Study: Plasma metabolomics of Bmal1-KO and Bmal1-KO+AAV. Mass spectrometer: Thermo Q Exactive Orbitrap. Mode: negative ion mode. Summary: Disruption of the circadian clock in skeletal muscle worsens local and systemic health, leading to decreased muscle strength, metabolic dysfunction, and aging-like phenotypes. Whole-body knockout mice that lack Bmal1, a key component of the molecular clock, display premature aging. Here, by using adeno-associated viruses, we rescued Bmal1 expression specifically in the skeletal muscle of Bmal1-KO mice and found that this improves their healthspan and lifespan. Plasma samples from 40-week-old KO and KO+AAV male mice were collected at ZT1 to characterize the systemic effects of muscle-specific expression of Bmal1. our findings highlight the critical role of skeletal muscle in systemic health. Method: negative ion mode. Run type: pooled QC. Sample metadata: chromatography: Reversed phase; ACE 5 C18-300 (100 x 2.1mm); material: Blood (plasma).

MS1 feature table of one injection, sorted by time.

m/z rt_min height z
123.008 17.02 2.4e4 -
124.999 17.02 2.3e4 -
132.008 17.02 2.3e4 -
133.028 17.02 2.3e4 -
188.937 17.02 2.1e4 -
185.937 17.02 2.1e4 -
158.036 17.02 2.0e4 -
170.047 17.02 2.0e4 -
126.937 17.02 2.0e4 -
140.939 17.02 1.9e4 -
123.020 17.03 1.0e5 1
125.929 17.03 4.8e4 -
119.049 17.03 4.2e4 -
79.030 17.03 3.5e4 -
129.033 17.03 2.8e4 1
101.983 17.03 2.5e4 -
88.003 17.06 2.5e4 -
78.022 17.08 4.0e4 -
74.024 17.10 2.3e4 -
89.024 17.12 6.5e4 -
89.024 17.27 5.4e4 -
99.045 17.28 2.5e4 -
89.024 17.31 4.8e4 -
73.029 17.35 3.5e4 -
91.003 17.39 6.9e4 -
89.024 17.39 5.0e4 -
89.024 17.43 5.0e4 -
73.029 17.46 4.2e4 -
